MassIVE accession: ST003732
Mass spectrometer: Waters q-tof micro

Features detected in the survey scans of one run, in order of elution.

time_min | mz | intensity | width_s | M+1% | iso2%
8.79 | 721.506 | 3.1e3 | 3 | - | -
8.79 | 891.853 | 1.8e3 | 4 | - | -
8.79 | 869.797 | 1.1e4 | 3 | 59 | -
8.79 | 864.841 | 9.2e3 | 3 | 67 | -
8.79 | 905.865 | 3.4e3 | 3 | 83 | -
8.79 | 591.574 | 3.3e3 | 3 | - | -
8.79 | 920.869 | 2.6e3 | 3 | - | -
8.79 | 239.149 | 1.3e3 | 19 | - | -
8.80 | 369.353 | 5.0e3 | 5 | - | -
8.81 | 1010.913 | 1.4e3 | 4 | - | -
8.81 | 838.829 | 1.1e4 | 3 | 72 | 19
8.81 | 565.557 | 9.3e3 | 2 | 46 | 10
8.81 | 859.754 | 9.2e3 | 2 | 59 | 27
8.81 | 879.852 | 4.5e3 | 2 | 74 | -
8.81 | 821.797 | 3.1e3 | 2 | 57 | -
8.81 | 894.855 | 2.0e3 | 5 | 58 | -
8.81 | 370.356 | 1.5e3 | 5 | - | -
8.81 | 537.525 | 1.3e3 | 3 | - | -
8.82 | 895.845 | 1.9e3 | 1 | - | -
8.83 | 861.748 | 1.3e3 | 3 | - | -
8.83 | 1008.848 | 3.5e3 | 4 | - | -
8.83 | 1027.939 | 2.0e3 | 3 | - | -
8.84 | 986.913 | 1.0e4 | 3 | 75 | 41
8.84 | 1033.853 | 1.7e3 | 2 | - | -
8.84 | 991.871 | 4.6e3 | 4 | 74 | 31
8.84 | 1013.931 | 2.3e3 | 3 | 68 | -
8.85 | 1007.843 | 4.6e3 | 4 | - | -
8.85 | 967.864 | 2.1e3 | 4 | - | -
8.85 | 1009.844 | 1.8e3 | 3 | - | -
8.85 | 722.510 | 1.6e3 | 3 | - | -
8.85 | 981.829 | 7.9e3 | 4 | 74 | 37
8.86 | 965.854 | 8.1e3 | 4 | 74 | 27
8.86 | 1001.925 | 3.4e3 | 3 | 68 | 23
8.86 | 1012.929 | 3.1e3 | 4 | - | -
8.86 | 1116.991 | 1.7e3 | 3 | 108 | -
8.86 | 1064.964 | 2.1e3 | 3 | 87 | -
8.87 | 1090.977 | 2.9e3 | 3 | 68 | -
8.87 | 1038.953 | 1.5e3 | 2 | 89 | -
8.87 | 1111.911 | 1.5e3 | 4 | 83 | 37
8.87 | 1038.936 | 1.5e3 | 4 | 91 | -
8.88 | 1095.927 | 1.4e3 | 4 | - | -
8.88 | 722.517 | 1.8e3 | 4 | - | -
8.88 | 301.141 | 1.8e3 | 8 | - | -
8.89 | 239.151 | 1.3e3 | 2 | - | -
8.89 | 955.813 | 6.0e3 | 4 | 64 | 28
8.89 | 939.838 | 5.8e3 | 4 | 76 | 20
8.89 | 975.912 | 2.2e3 | 6 | 58 | 25
8.90 | 1090.964 | 1.3e3 | 1 | 41 | -
8.91 | 908.867 | 9.3e3 | 2 | 65 | 19
8.92 | 913.822 | 5.1e3 | 2 | 66 | -
8.92 | 929.797 | 5.0e3 | 2 | 64 | 31
8.93 | 288.923 | 1.4e3 | 11 | - | -
8.94 | 979.858 | 1.3e3 | 5 | - | -
8.95 | 974.908 | 2.2e3 | 4 | - | -
8.95 | 301.140 | 1.7e3 | 3 | - | -
8.97 | 195.122 | 1.4e3 | 22 | - | -
8.98 | 914.801 | 1.4e3 | 3 | - | -
8.98 | 995.841 | 1.4e3 | 3 | - | -
8.98 | 953.851 | 1.3e3 | 4 | 62 | -
8.98 | 362.927 | 1.3e3 | 8 | - | -
8.99 | 897.826 | 2.3e3 | 2 | 48 | -
8.99 | 892.873 | 2.1e3 | 4 | - | -
8.99 | 948.898 | 2.4e3 | 5 | 76 | 36
8.99 | 969.840 | 1.5e3 | 1 | - | -
9.00 | 664.459 | 2.4e3 | 8 | - | -
9.00 | 893.878 | 2.3e3 | 3 | - | -
9.00 | 722.512 | 1.9e3 | 4 | - | -
9.01 | 922.890 | 2.2e3 | 3 | 55 | -
9.01 | 1038.944 | 1.5e3 | 3 | - | -
9.01 | 326.382 | 1.5e3 | 3 | - | -
9.01 | 866.852 | 4.1e3 | 2 | 77 | 20
9.01 | 708.511 | 1.6e3 | 2 | - | -
9.01 | 239.151 | 1.5e3 | 4 | - | -
9.02 | 871.810 | 4.4e3 | 2 | 73 | 15
9.02 | 593.590 | 2.5e3 | 3 | 45 | -
9.02 | 887.782 | 3.6e3 | 2 | 58 | 24
9.02 | 907.876 | 1.6e3 | 2 | 67 | -
9.02 | 565.555 | 1.3e3 | 2 | - | -
9.02 | 922.878 | 2.0e3 | 3 | - | -
9.02 | 593.582 | 1.5e3 | 3 | - | -
9.03 | 1014.944 | 9.1e3 | 3 | 79 | -
9.03 | 1019.897 | 3.6e3 | 3 | 90 | 43
9.03 | 1055.968 | 1.4e3 | 2 | 34 | 23
9.03 | 1092.990 | 6.0e3 | 3 | 90 | 37
9.03 | 1035.870 | 3.4e3 | 2 | 86 | 30
9.03 | 1097.954 | 3.1e3 | 1 | 58 | 20
9.03 | 1145.024 | 3.0e3 | 3 | 74 | -
9.03 | 752.734 | 1.8e3 | 2 | - | -
9.03 | 1149.979 | 1.5e3 | 3 | - | -
9.03 | 856.795 | 3.4e3 | 2 | 64 | 19
9.03 | 1040.949 | 2.3e3 | 2 | 100 | -
9.03 | 1123.963 | 2.3e3 | 4 | 90 | -
9.03 | 1113.921 | 1.8e3 | 5 | - | -
9.03 | 995.896 | 1.7e3 | 3 | - | -
9.03 | 1140.947 | 1.4e3 | 2 | - | -
9.03 | 1012.906 | 1.4e3 | 2 | 57 | -
9.04 | 1119.008 | 5.0e3 | 4 | 89 | 36
9.04 | 1016.951 | 3.7e3 | 4 | - | -
9.04 | 1040.962 | 2.8e3 | 4 | 81 | -
9.04 | 1087.908 | 1.5e3 | 5 | - | -
